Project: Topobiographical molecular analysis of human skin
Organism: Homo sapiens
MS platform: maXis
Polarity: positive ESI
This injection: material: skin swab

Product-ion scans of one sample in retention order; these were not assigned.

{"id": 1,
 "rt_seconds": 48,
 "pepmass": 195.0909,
 "data": [[105.033,1.00],[105.088,0.05],[106.036,0.12],[123.042,0.28],[125.077,0.05],[149.064,0.05],[159.117,0.05],[167.984,0.07],[172.015,0.05],[173.026,0.06],[174.988,0.06],[177.087,0.05],[184.114,0.06]]}

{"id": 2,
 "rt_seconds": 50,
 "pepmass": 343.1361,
 "data": [[95.966,0.03],[105.032,0.28],[106.036,0.03],[153.074,0.03],[162.964,0.03],[163.018,0.03],[163.074,1.00],[164.076,0.14],[165.077,0.04],[175.180,0.03],[260.989,0.03],[297.104,0.03],[323.019,0.04],[341.257,0.03]]}

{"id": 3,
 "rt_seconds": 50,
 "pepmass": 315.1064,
 "data": [[105.032,0.30],[107.037,0.09],[123.040,0.06],[135.112,0.06],[149.058,1.00],[150.061,0.11],[163.068,0.06],[171.062,0.07],[177.090,0.90],[178.092,0.23],[221.120,0.07],[253.135,0.07],[281.966,0.07],[294.952,0.07]]}

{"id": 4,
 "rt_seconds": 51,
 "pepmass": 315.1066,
 "data": [[89.924,0.06],[105.032,0.24],[123.048,0.06],[149.058,0.68],[150.062,0.11],[157.087,0.05],[175.151,0.06],[177.089,1.00],[178.092,0.12],[229.123,0.05],[249.033,0.08],[271.266,0.06],[282.180,0.05],[304.032,0.09]]}

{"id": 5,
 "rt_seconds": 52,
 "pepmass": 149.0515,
 "data": [[103.051,0.14],[105.031,1.00],[106.036,0.14],[113.041,0.14],[116.054,0.32],[130.048,0.19],[132.004,0.16]]}

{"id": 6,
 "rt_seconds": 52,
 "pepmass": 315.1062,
 "data": [[105.032,0.51],[117.002,0.06],[123.047,0.06],[147.983,0.06],[149.058,1.00],[150.061,0.25],[172.932,0.06],[177.089,0.70],[177.169,0.06],[178.094,0.13],[181.083,0.08],[191.010,0.07],[281.973,0.08],[288.097,0.06]]}

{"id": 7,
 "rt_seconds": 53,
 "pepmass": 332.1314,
 "data": [[105.032,0.24],[106.038,0.04],[139.083,0.03],[149.020,0.02],[149.059,1.00],[150.061,0.14],[197.084,0.02],[209.191,0.02],[215.133,0.02],[255.122,0.02],[264.873,0.02],[313.196,0.02],[317.089,0.03]]}

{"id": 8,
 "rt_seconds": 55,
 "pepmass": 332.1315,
 "data": [[105.032,0.20],[106.037,0.03],[149.059,1.00],[150.060,0.19],[232.067,0.02],[299.170,0.03],[313.298,0.02]]}

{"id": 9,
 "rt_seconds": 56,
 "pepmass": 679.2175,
 "data": [[105.028,0.06],[150.056,0.07],[163.070,0.10],[192.928,0.07],[239.042,0.07],[261.107,0.06],[276.948,0.07],[337.101,0.52],[338.108,0.14],[365.133,1.00],[366.137,0.20],[384.102,0.06],[407.142,0.07],[483.017,0.08]]}

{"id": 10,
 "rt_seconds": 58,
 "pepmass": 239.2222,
 "data": [[95.083,0.08],[99.078,0.10],[105.033,0.18],[106.037,0.14],[107.047,0.07],[121.058,0.11],[123.119,0.07],[139.111,0.07],[163.075,1.00],[164.082,0.07],[201.121,0.07],[205.127,0.08],[221.191,0.07],[237.219,0.13]]}

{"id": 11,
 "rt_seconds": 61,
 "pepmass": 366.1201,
 "data": [[130.161,0.82],[139.111,0.68],[149.017,0.68],[154.059,1.00],[159.016,0.89],[165.167,0.79],[166.078,0.71],[172.119,0.71],[223.087,0.82],[249.152,0.71],[277.043,0.86],[285.276,0.79],[329.183,0.71],[343.044,0.79]]}

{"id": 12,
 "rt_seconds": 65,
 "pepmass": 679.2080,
 "data": [[105.032,0.06],[149.061,0.05],[265.055,0.06],[299.938,0.05],[337.103,0.50],[338.102,0.13],[341.124,0.05],[349.254,0.06],[359.027,0.05],[365.133,1.00],[366.138,0.12],[367.145,0.06],[368.243,0.05],[519.185,0.06]]}

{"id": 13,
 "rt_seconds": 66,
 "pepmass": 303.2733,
 "data": [[114.996,0.08],[132.092,0.07],[155.181,0.07],[163.077,0.07],[163.150,0.10],[164.085,0.08],[182.169,0.07],[191.143,0.07],[195.166,0.08],[223.076,0.07],[244.240,0.08],[247.238,0.07],[285.276,1.00],[286.283,0.20]]}

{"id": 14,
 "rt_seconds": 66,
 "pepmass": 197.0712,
 "data": [[91.051,0.09],[105.032,1.00],[106.035,0.26],[123.042,0.19],[124.044,0.08],[133.090,0.08],[137.053,0.08],[158.954,0.07],[162.004,0.09],[163.068,0.10],[166.960,0.07],[172.961,0.08],[178.102,0.07],[193.121,0.08]]}

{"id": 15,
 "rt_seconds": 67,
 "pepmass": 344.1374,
 "data": [[104.073,0.02],[105.033,0.29],[106.036,0.07],[145.047,0.03],[152.948,0.02],[163.074,1.00],[164.078,0.23],[185.113,0.04],[200.011,0.03],[275.886,0.02],[289.068,0.02],[304.878,0.02],[325.159,0.02],[342.238,0.02]]}

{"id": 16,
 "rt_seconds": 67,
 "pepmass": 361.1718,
 "data": [[105.032,0.27],[106.033,0.07],[116.049,0.02],[131.973,0.03],[163.074,1.00],[164.077,0.16],[165.075,0.02],[177.087,0.03],[195.877,0.02],[201.152,0.02],[289.951,0.02],[321.109,0.04],[331.217,0.05],[341.716,0.02]]}

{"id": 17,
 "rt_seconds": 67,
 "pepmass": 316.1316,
 "data": [[105.033,0.42],[123.047,0.05],[149.059,1.00],[150.060,0.15],[157.077,0.05],[177.089,0.77],[178.093,0.23],[179.097,0.05],[197.008,0.05],[273.221,0.05],[276.270,0.05],[285.123,0.06],[299.119,0.10],[301.216,0.08]]}

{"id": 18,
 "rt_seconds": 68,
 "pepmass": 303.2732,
 "data": [[83.083,0.11],[117.090,0.08],[132.085,0.10],[137.057,0.15],[145.083,0.09],[159.139,0.10],[163.073,0.17],[173.153,0.09],[215.196,0.11],[245.076,0.10],[285.276,1.00],[286.278,0.16],[288.287,0.09],[301.263,0.10]]}

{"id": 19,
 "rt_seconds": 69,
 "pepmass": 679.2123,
 "data": [[149.054,0.05],[163.071,0.08],[179.005,0.05],[261.082,0.04],[316.120,0.05],[337.009,0.04],[337.102,0.66],[338.107,0.21],[365.133,1.00],[366.137,0.17],[534.403,0.05],[562.113,0.05],[588.849,0.04],[648.986,0.05]]}

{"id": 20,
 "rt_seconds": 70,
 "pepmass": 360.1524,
 "data": [[105.032,0.26],[106.036,0.04],[140.102,0.03],[157.082,0.03],[163.006,0.04],[163.073,1.00],[164.077,0.19],[165.079,0.04],[223.084,0.03],[285.089,0.03],[307.170,0.03],[320.219,0.03],[321.108,0.04],[358.157,0.03]]}

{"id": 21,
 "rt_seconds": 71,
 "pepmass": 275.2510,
 "data": [[98.107,0.05],[107.070,0.05],[127.146,0.07],[137.132,0.05],[143.026,0.05],[143.085,0.05],[155.067,0.06],[203.025,0.06],[217.079,0.12],[219.196,0.05],[244.085,0.05],[244.131,0.06],[257.246,1.00],[258.250,0.26]]}

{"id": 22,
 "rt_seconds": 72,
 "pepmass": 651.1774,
 "data": [[105.033,0.07],[150.055,0.06],[209.962,0.07],[215.045,0.05],[239.103,0.08],[240.874,0.06],[272.926,0.06],[337.103,1.00],[338.107,0.23],[354.090,0.06],[365.141,0.14],[521.570,0.06],[591.143,0.06],[619.833,0.06]]}

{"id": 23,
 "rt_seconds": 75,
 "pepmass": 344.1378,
 "data": [[105.031,0.33],[163.074,1.00],[164.078,0.12],[165.072,0.04],[173.093,0.05],[186.050,0.04],[204.089,0.04],[233.046,0.04],[250.097,0.05],[255.223,0.04],[276.210,0.04],[278.050,0.06],[286.148,0.04],[311.216,0.05]]}

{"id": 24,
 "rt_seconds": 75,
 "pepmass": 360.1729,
 "data": [[105.032,0.37],[107.039,0.02],[124.036,0.03],[160.116,0.03],[163.074,1.00],[164.076,0.25],[165.085,0.05],[166.165,0.02],[177.091,0.03],[183.093,0.02],[208.096,0.03],[217.199,0.03],[255.176,0.03],[358.341,0.03]]}

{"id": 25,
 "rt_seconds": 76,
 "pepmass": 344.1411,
 "data": [[105.033,0.39],[127.162,0.03],[154.056,0.03],[163.074,1.00],[164.077,0.17],[173.097,0.03],[252.970,0.03],[269.886,0.03],[283.229,0.04],[285.274,0.04],[301.044,0.03],[301.144,0.04],[327.078,0.05],[327.284,0.04]]}

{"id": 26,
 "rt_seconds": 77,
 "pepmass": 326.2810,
 "data": [[95.086,0.10],[152.059,0.12],[192.147,0.07],[209.193,0.08],[245.986,0.08],[267.266,0.56],[268.272,0.10],[285.277,1.00],[286.280,0.25],[303.010,0.08],[303.285,0.42],[304.288,0.09],[309.219,0.09],[314.158,0.08]]}

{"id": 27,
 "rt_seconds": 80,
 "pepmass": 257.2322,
 "data": [[89.058,0.24],[97.063,0.32],[103.075,0.34],[107.084,0.35],[115.075,0.24],[117.090,0.29],[125.098,0.32],[135.115,0.34],[137.131,0.28],[145.124,0.27],[163.074,1.00],[163.146,0.27],[195.177,0.33],[217.078,0.25]]}

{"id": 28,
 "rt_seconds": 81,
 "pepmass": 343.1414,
 "data": [[105.032,0.28],[106.033,0.09],[113.056,0.05],[151.002,0.06],[163.074,1.00],[164.079,0.25],[183.139,0.06],[245.843,0.06],[270.184,0.06],[279.079,0.06],[285.993,0.06],[298.064,0.05],[301.135,0.08],[341.205,0.06]]}

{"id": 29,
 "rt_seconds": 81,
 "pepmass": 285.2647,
 "data": [[97.107,0.46],[103.075,0.74],[124.045,0.38],[135.113,0.61],[139.111,0.44],[145.116,0.49],[147.017,0.42],[149.063,0.46],[201.182,0.51],[233.205,0.64],[243.227,1.00],[265.249,0.63],[283.116,0.47],[283.164,0.44]]}

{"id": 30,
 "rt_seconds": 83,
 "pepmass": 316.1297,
 "data": [[105.032,0.28],[106.038,0.08],[110.972,0.04],[149.058,1.00],[150.062,0.12],[165.170,0.04],[171.028,0.04],[177.090,0.51],[178.095,0.10],[178.987,0.04],[215.037,0.04],[297.063,0.05],[298.174,0.05],[314.108,0.05]]}

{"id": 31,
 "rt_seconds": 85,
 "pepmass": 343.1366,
 "data": [[105.032,0.43],[121.017,0.04],[163.074,1.00],[164.077,0.14],[197.006,0.04],[256.021,0.04],[295.051,0.04],[295.096,0.05],[301.137,0.05],[309.174,0.05],[309.216,0.04],[313.094,0.04],[328.220,0.05],[337.170,0.04]]}

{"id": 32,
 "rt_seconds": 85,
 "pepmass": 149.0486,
 "data": [[105.031,1.00],[106.037,0.17],[132.001,0.23]]}

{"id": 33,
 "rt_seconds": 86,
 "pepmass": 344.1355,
 "data": [[105.033,0.55],[113.962,0.05],[143.017,0.05],[163.074,1.00],[164.076,0.13],[165.090,0.05],[220.990,0.06],[271.211,0.05],[274.070,0.06],[294.737,0.05],[323.215,0.05]]}

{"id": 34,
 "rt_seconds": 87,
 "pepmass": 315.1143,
 "data": [[100.074,0.04],[105.032,0.32],[115.071,0.04],[149.059,1.00],[150.063,0.07],[177.090,0.48],[178.092,0.06],[218.994,0.04],[245.993,0.05],[247.088,0.04],[255.211,0.04],[267.205,0.04],[273.274,0.04],[281.172,0.04]]}

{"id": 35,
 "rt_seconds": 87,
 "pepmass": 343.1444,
 "data": [[82.890,0.06],[105.032,0.39],[106.035,0.04],[119.082,0.05],[163.074,1.00],[164.076,0.15],[177.090,0.06],[189.029,0.05],[239.128,0.05],[297.022,0.05],[300.875,0.05],[325.245,0.05],[327.073,0.06],[341.194,0.05]]}

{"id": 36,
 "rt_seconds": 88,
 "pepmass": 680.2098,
 "data": [[149.027,0.07],[231.882,0.07],[312.142,0.09],[323.011,0.08],[337.102,0.77],[338.108,0.10],[338.161,0.07],[339.196,0.08],[365.132,1.00],[366.135,0.26],[367.146,0.07],[393.128,0.09],[531.370,0.08],[599.940,0.08]]}

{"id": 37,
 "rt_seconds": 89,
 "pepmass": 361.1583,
 "data": [[105.032,0.29],[106.036,0.05],[116.054,0.03],[135.116,0.03],[163.075,1.00],[164.079,0.15],[165.077,0.06],[209.081,0.04],[222.079,0.04],[232.079,0.03],[240.982,0.03],[263.184,0.05],[295.198,0.03],[321.103,0.06]]}

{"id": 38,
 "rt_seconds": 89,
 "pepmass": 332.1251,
 "data": [[105.033,0.30],[106.036,0.03],[149.058,1.00],[150.064,0.16],[209.191,0.03],[270.193,0.02],[273.120,0.04],[294.014,0.03],[302.132,0.02],[313.213,0.02],[326.929,0.03]]}

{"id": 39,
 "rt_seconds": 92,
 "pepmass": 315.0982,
 "data": [[105.032,0.30],[123.961,0.04],[139.111,0.05],[149.058,1.00],[150.061,0.19],[157.107,0.04],[177.090,0.53],[178.093,0.06],[191.030,0.04],[221.969,0.05],[225.084,0.05],[272.267,0.06],[276.223,0.05],[313.202,0.06]]}

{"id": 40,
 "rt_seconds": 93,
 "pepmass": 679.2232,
 "data": [[105.031,0.09],[217.082,0.06],[261.108,0.07],[337.102,0.68],[338.104,0.14],[365.132,1.00],[365.246,0.07],[366.137,0.25],[367.134,0.08],[373.246,0.06],[381.810,0.05],[425.973,0.07],[550.172,0.08],[636.115,0.07]]}

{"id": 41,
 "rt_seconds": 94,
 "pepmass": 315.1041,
 "data": [[105.032,0.16],[106.032,0.05],[123.042,0.04],[149.058,1.00],[150.062,0.14],[151.063,0.03],[177.089,0.45],[178.090,0.10],[181.054,0.03],[209.147,0.03],[222.061,0.04],[250.047,0.03],[273.044,0.03],[293.877,0.04]]}

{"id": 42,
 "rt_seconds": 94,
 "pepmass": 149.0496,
 "data": [[97.993,0.20],[105.032,1.00],[106.034,0.13],[119.085,0.19],[129.048,0.15],[132.078,0.19],[133.018,0.18]]}

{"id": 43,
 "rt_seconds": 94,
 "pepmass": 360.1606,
 "data": [[90.952,0.02],[105.033,0.26],[106.035,0.05],[149.017,0.02],[163.074,1.00],[164.076,0.13],[177.085,0.02],[196.122,0.02],[344.157,0.02],[358.217,0.02]]}

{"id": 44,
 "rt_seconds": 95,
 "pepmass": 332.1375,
 "data": [[105.032,0.27],[113.981,0.04],[149.058,1.00],[150.062,0.15],[151.066,0.04],[169.154,0.03],[177.087,0.05],[202.980,0.03],[208.984,0.03],[276.901,0.04],[286.094,0.03],[295.196,0.05],[303.176,0.03],[330.316,0.04]]}

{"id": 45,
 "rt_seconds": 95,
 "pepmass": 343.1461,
 "data": [[105.033,0.30],[106.037,0.04],[129.068,0.04],[130.988,0.04],[138.027,0.05],[163.074,1.00],[164.076,0.13],[165.078,0.04],[192.988,0.04],[212.015,0.05],[256.085,0.04],[291.364,0.04],[297.063,0.04],[310.255,0.05]]}

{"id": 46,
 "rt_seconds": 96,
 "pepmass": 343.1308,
 "data": [[104.933,0.03],[105.032,0.29],[156.069,0.03],[162.873,0.02],[163.074,1.00],[164.077,0.10],[165.077,0.02],[171.887,0.04],[193.157,0.03],[214.070,0.03],[262.210,0.03],[323.079,0.03],[326.012,0.03],[341.157,0.03]]}

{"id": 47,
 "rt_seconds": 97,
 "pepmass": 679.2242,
 "data": [[163.076,0.07],[194.963,0.08],[316.123,0.06],[329.165,0.08],[337.104,0.65],[338.107,0.10],[343.169,0.06],[365.133,1.00],[366.134,0.38],[398.241,0.07],[421.125,0.07],[451.076,0.06],[456.089,0.07],[502.158,0.07]]}

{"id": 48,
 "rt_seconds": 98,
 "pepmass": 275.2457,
 "data": [[98.101,0.07],[111.079,0.07],[156.077,0.07],[161.128,0.06],[172.083,0.06],[217.081,0.15],[217.126,0.07],[223.129,0.08],[241.090,0.07],[257.246,1.00],[258.068,0.08],[258.247,0.23],[259.254,0.10],[268.171,0.07]]}

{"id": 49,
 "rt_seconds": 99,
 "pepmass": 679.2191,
 "data": [[185.081,0.07],[187.001,0.06],[337.102,0.41],[338.105,0.18],[346.177,0.06],[365.134,1.00],[366.137,0.15],[367.143,0.09],[381.115,0.05],[421.729,0.05],[438.006,0.05],[485.077,0.06],[550.428,0.06],[622.316,0.06]]}

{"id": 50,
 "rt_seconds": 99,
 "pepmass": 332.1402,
 "data": [[105.033,0.24],[132.973,0.04],[149.058,1.00],[150.060,0.14],[152.067,0.03],[161.094,0.05],[164.078,0.05],[172.114,0.04],[191.181,0.05],[205.093,0.04],[280.982,0.04],[285.281,0.04],[293.026,0.04],[313.206,0.04]]}

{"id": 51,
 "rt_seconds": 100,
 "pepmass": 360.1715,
 "data": [[105.032,0.26],[105.941,0.03],[106.035,0.03],[111.079,0.02],[114.038,0.03],[116.051,0.07],[149.051,0.03],[163.074,1.00],[164.077,0.15],[165.075,0.05],[168.944,0.03],[177.085,0.03],[183.101,0.03],[319.679,0.03]]}

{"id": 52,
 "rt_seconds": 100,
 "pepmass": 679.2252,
 "data": [[123.044,0.04],[164.078,0.06],[191.052,0.04],[233.070,0.05],[264.892,0.05],[337.103,0.70],[338.109,0.17],[339.105,0.05],[365.132,1.00],[366.136,0.23],[367.136,0.09],[444.659,0.06],[462.091,0.05],[483.537,0.05]]}

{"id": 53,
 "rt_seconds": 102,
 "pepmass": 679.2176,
 "data": [[105.035,0.06],[122.067,0.05],[220.018,0.05],[242.989,0.05],[337.101,0.52],[338.106,0.13],[339.100,0.05],[365.133,1.00],[366.141,0.08],[367.141,0.04],[372.977,0.05],[395.090,0.05],[572.370,0.05]]}

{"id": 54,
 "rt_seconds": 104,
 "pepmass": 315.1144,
 "data": [[105.033,0.47],[106.036,0.06],[123.044,0.06],[129.066,0.06],[149.059,1.00],[149.129,0.06],[150.062,0.10],[177.089,0.45],[178.094,0.15],[184.992,0.05],[249.020,0.06],[265.061,0.05],[303.297,0.06],[313.214,0.06]]}

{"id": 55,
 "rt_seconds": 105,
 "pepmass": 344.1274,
 "data": [[105.032,0.43],[106.033,0.10],[163.074,1.00],[164.077,0.13],[165.086,0.09],[172.099,0.05],[187.115,0.06],[224.986,0.05],[229.102,0.06],[239.134,0.05],[273.909,0.06],[285.005,0.06],[294.038,0.05],[329.222,0.05]]}

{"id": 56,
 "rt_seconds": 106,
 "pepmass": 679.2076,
 "data": [[163.076,0.09],[238.974,0.08],[257.034,0.06],[261.104,0.07],[307.139,0.08],[307.310,0.06],[321.106,0.06],[337.102,0.58],[338.108,0.11],[365.133,1.00],[366.135,0.41],[412.080,0.08],[466.865,0.09],[485.011,0.09]]}

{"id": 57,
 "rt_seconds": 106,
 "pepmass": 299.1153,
 "data": [[103.073,0.27],[105.031,0.13],[125.092,0.13],[135.114,0.10],[137.130,0.13],[139.109,0.09],[177.090,0.31],[177.143,0.14],[178.092,0.24],[239.234,0.21],[245.142,0.09],[257.247,1.00],[258.249,0.32],[275.257,0.39]]}

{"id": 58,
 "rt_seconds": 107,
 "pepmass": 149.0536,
 "data": [[105.033,1.00],[106.036,0.06],[109.098,0.09],[110.005,0.09],[113.043,0.07],[113.965,0.08],[115.019,0.09],[121.031,0.11],[124.047,0.12],[131.925,0.09],[132.001,0.07],[139.003,0.07]]}

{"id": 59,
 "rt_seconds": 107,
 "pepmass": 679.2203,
 "data": [[105.032,0.06],[159.981,0.06],[332.129,0.05],[337.103,0.50],[338.103,0.10],[338.233,0.11],[345.162,0.05],[360.169,0.05],[365.091,0.06],[365.135,1.00],[366.137,0.24],[367.132,0.07],[424.932,0.05],[511.094,0.05]]}

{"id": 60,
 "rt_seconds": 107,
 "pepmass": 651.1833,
 "data": [[130.057,0.07],[149.059,0.06],[191.071,0.07],[311.159,0.07],[322.111,0.07],[328.995,0.08],[337.057,0.07],[337.103,1.00],[338.106,0.26],[343.128,0.07],[361.060,0.06],[365.134,0.11],[370.815,0.07],[487.651,0.06]]}

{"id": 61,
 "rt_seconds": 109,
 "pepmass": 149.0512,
 "data": [[87.966,0.17],[105.032,1.00],[106.038,0.17],[111.966,0.09],[122.095,0.15],[123.077,0.12],[129.028,0.18],[132.003,0.14]]}

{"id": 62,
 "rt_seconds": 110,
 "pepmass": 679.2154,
 "data": [[149.064,0.06],[274.195,0.06],[275.104,0.06],[280.932,0.06],[313.207,0.06],[327.227,0.07],[337.102,0.67],[338.109,0.05],[339.103,0.05],[363.209,0.06],[365.135,1.00],[366.137,0.34],[367.154,0.05],[581.021,0.05]]}

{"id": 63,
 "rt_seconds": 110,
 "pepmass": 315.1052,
 "data": [[105.032,0.38],[124.047,0.03],[149.058,1.00],[149.132,0.05],[150.059,0.08],[177.089,0.41],[177.124,0.04],[178.093,0.07],[189.100,0.04],[274.080,0.03],[276.048,0.03],[288.095,0.04],[313.091,0.06],[313.281,0.03]]}

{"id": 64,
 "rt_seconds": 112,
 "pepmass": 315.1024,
 "data": [[104.986,0.07],[105.033,0.26],[123.039,0.07],[149.058,1.00],[150.061,0.17],[152.052,0.08],[177.089,0.63],[178.091,0.08],[203.905,0.08],[204.925,0.08],[209.041,0.07],[237.002,0.07],[272.286,0.09],[301.126,0.07]]}

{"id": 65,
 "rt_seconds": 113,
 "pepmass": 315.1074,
 "data": [[105.033,0.24],[129.052,0.04],[136.123,0.05],[149.058,1.00],[150.060,0.16],[163.076,0.04],[177.090,0.57],[178.092,0.30],[219.064,0.04],[233.088,0.04],[235.978,0.05],[239.946,0.06],[241.078,0.05],[295.075,0.04]]}

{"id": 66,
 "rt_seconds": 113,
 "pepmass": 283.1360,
 "data": [[105.034,0.81],[125.097,0.64],[129.091,0.69],[151.029,0.64],[167.143,0.64],[173.158,0.67],[190.994,0.61],[205.062,0.69],[222.989,0.61],[225.214,0.69],[243.230,0.61],[244.231,0.67],[247.239,1.00],[268.031,0.78]]}

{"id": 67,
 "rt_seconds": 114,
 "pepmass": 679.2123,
 "data": [[163.068,0.05],[164.074,0.06],[211.104,0.06],[218.109,0.05],[261.113,0.05],[267.020,0.05],[337.104,0.56],[338.105,0.14],[365.133,1.00],[366.138,0.26],[367.137,0.08],[555.141,0.05],[592.648,0.05],[622.093,0.06]]}

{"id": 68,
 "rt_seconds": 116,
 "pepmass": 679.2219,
 "data": [[163.073,0.03],[164.083,0.03],[179.003,0.03],[185.078,0.03],[195.088,0.04],[337.102,0.35],[338.111,0.08],[364.950,0.03],[365.134,1.00],[366.138,0.25],[367.135,0.04],[568.083,0.04],[589.081,0.04],[635.338,0.03]]}

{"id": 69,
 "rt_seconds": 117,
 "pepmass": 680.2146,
 "data": [[273.024,0.05],[301.072,0.04],[317.126,0.05],[327.169,0.05],[337.104,0.33],[338.047,0.06],[338.103,0.23],[365.132,1.00],[366.135,0.25],[367.139,0.09],[406.148,0.04],[532.016,0.05],[572.846,0.05],[628.970,0.06]]}

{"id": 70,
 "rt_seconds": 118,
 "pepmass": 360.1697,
 "data": [[105.031,0.26],[106.036,0.09],[107.051,0.03],[123.040,0.06],[163.074,1.00],[164.076,0.19],[165.076,0.03],[177.087,0.04],[220.975,0.03],[221.105,0.04],[260.992,0.04],[285.167,0.03],[301.141,0.03],[303.228,0.04]]}

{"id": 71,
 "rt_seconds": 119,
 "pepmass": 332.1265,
 "data": [[105.032,0.34],[106.034,0.09],[129.057,0.05],[139.085,0.05],[148.947,0.05],[149.059,1.00],[150.062,0.17],[174.988,0.06],[177.086,0.05],[179.000,0.05],[209.159,0.05],[227.963,0.05],[232.070,0.05],[291.228,0.05]]}

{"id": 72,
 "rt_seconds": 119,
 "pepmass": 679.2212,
 "data": [[149.065,0.04],[197.014,0.03],[259.126,0.04],[269.057,0.04],[297.038,0.04],[337.103,0.60],[338.103,0.18],[341.227,0.04],[365.134,1.00],[366.137,0.23],[367.132,0.06],[427.233,0.04],[508.074,0.04],[659.426,0.04]]}

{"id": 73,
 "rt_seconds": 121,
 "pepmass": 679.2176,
 "data": [[149.066,0.06],[228.997,0.06],[259.046,0.04],[317.121,0.04],[333.097,0.04],[337.102,0.63],[338.105,0.33],[356.984,0.05],[365.133,1.00],[366.138,0.22],[367.144,0.06],[432.221,0.05],[513.105,0.04],[545.193,0.06]]}

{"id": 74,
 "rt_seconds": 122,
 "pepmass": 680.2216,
 "data": [[105.033,0.05],[157.990,0.05],[229.078,0.05],[239.962,0.05],[314.151,0.05],[337.105,0.49],[338.105,0.12],[339.110,0.09],[365.134,1.00],[366.138,0.35],[367.139,0.09],[373.081,0.06],[485.058,0.05],[624.441,0.05]]}

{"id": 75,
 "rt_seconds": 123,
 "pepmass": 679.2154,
 "data": [[151.036,0.05],[185.076,0.06],[193.157,0.06],[202.106,0.05],[212.983,0.05],[283.149,0.06],[334.150,0.07],[337.103,0.70],[338.101,0.14],[350.080,0.06],[365.133,1.00],[366.137,0.40],[387.038,0.07],[594.755,0.06]]}

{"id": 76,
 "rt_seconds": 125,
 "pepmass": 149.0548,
 "data": [[93.065,0.09],[96.081,0.10],[101.061,0.10],[105.033,1.00],[106.034,0.20],[109.104,0.12],[116.052,0.11],[120.041,0.10],[131.925,0.12],[132.008,0.10],[136.019,0.10],[138.044,0.13],[146.962,0.12],[147.113,0.11]]}

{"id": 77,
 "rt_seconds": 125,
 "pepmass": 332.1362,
 "data": [[105.032,0.32],[106.034,0.03],[122.036,0.04],[131.089,0.04],[137.060,0.03],[149.059,1.00],[150.060,0.16],[151.097,0.04],[167.067,0.03],[171.099,0.04],[207.031,0.05],[269.968,0.05],[315.050,0.06],[330.201,0.04]]}

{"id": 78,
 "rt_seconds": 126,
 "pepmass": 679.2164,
 "data": [[115.981,0.06],[209.173,0.06],[245.067,0.06],[245.111,0.06],[261.114,0.06],[262.120,0.06],[294.007,0.05],[301.134,0.07],[337.103,0.74],[338.101,0.19],[365.135,1.00],[366.139,0.17],[491.707,0.06],[631.141,0.06]]}

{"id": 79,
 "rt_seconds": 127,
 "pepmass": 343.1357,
 "data": [[99.015,0.04],[105.031,0.48],[106.035,0.09],[125.021,0.04],[132.129,0.04],[155.127,0.05],[163.074,1.00],[164.077,0.20],[170.075,0.07],[180.060,0.05],[209.093,0.04],[282.106,0.05],[301.154,0.05],[309.243,0.05]]}

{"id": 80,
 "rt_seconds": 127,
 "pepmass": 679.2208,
 "data": [[130.157,0.06],[150.063,0.06],[150.965,0.06],[163.071,0.07],[241.152,0.06],[333.155,0.07],[337.101,1.00],[338.108,0.07],[365.134,0.82],[366.137,0.23],[381.105,0.06],[407.227,0.06],[485.073,0.09],[644.148,0.07]]}

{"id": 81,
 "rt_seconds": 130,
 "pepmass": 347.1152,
 "data": [[92.025,0.11],[105.033,0.20],[124.049,0.10],[125.059,0.23],[138.030,0.15],[139.039,0.11],[141.051,0.18],[153.053,0.25],[154.059,0.14],[170.054,0.25],[185.079,1.00],[186.080,0.11],[281.175,0.10],[285.059,0.12]]}

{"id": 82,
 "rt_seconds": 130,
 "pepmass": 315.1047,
 "data": [[105.032,0.41],[106.036,0.13],[149.058,1.00],[150.059,0.19],[167.071,0.14],[177.089,0.37],[178.091,0.13],[187.118,0.09],[197.079,0.08],[233.088,0.08],[253.062,0.10],[255.103,0.08],[296.991,0.08],[313.157,0.09]]}

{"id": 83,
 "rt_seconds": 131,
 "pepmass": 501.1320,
 "data": [[137.055,0.67],[186.079,0.64],[187.076,0.70],[220.990,0.73],[234.073,0.70],[261.107,1.00],[262.104,0.67],[267.123,0.85],[332.140,0.67],[353.962,0.79],[362.103,0.82],[369.136,0.67],[422.186,0.70],[498.149,0.67]]}

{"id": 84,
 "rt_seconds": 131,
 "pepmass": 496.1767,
 "data": [[125.057,0.15],[133.047,0.10],[139.044,0.10],[153.054,0.23],[154.061,0.14],[185.079,1.00],[186.082,0.12],[197.081,0.09],[209.079,0.12],[227.091,0.17],[271.060,0.10],[281.101,0.11],[299.104,0.15],[347.130,0.13]]}

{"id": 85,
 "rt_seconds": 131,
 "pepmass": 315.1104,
 "data": [[105.031,0.40],[106.033,0.07],[149.058,1.00],[150.062,0.15],[151.064,0.10],[159.117,0.06],[167.073,0.10],[177.090,0.40],[178.094,0.10],[197.078,0.09],[200.017,0.05],[259.042,0.06],[263.092,0.07],[313.164,0.06]]}

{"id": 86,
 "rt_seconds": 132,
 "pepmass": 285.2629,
 "data": [[93.070,0.31],[113.053,0.31],[135.114,0.54],[137.095,0.31],[160.995,0.39],[214.104,0.41],[245.135,0.31],[247.241,0.42],[248.127,0.32],[249.089,0.38],[251.083,0.32],[251.246,0.31],[283.109,0.39],[283.149,1.00]]}

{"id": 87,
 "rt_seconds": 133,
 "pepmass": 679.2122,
 "data": [[105.035,0.06],[149.056,0.06],[181.086,0.08],[207.074,0.06],[235.092,0.09],[271.152,0.06],[337.104,0.61],[338.103,0.19],[365.133,1.00],[366.135,0.37],[437.149,0.06],[515.138,0.06],[536.229,0.06],[676.335,0.07]]}

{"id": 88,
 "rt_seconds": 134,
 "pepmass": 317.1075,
 "data": [[105.031,0.34],[109.102,0.06],[117.054,0.10],[149.058,1.00],[150.062,0.16],[152.067,0.07],[177.089,0.46],[178.094,0.07],[194.057,0.13],[197.078,0.12],[209.079,0.12],[219.099,0.09],[263.085,0.20],[281.101,0.11]]}

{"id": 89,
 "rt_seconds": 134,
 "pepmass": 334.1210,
 "data": [[105.033,0.37],[106.036,0.08],[117.056,0.05],[128.051,0.05],[144.076,0.05],[146.056,0.05],[149.058,1.00],[150.061,0.22],[163.076,0.06],[188.066,0.08],[234.986,0.06],[268.067,0.07],[319.164,0.06],[331.318,0.05]]}

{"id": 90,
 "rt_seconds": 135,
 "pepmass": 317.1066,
 "data": [[105.032,0.49],[149.058,1.00],[150.063,0.15],[167.069,0.11],[177.090,0.58],[178.090,0.14],[194.056,0.20],[197.078,0.19],[198.081,0.10],[209.078,0.28],[221.081,0.09],[227.091,0.09],[263.091,0.13],[281.101,0.21]]}

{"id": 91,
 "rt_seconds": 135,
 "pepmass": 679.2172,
 "data": [[108.053,0.05],[150.068,0.04],[153.054,0.05],[161.056,0.04],[179.093,0.05],[231.080,0.05],[298.133,0.05],[337.103,0.53],[338.101,0.14],[365.134,1.00],[366.134,0.33],[410.922,0.05],[425.124,0.05],[551.095,0.05]]}
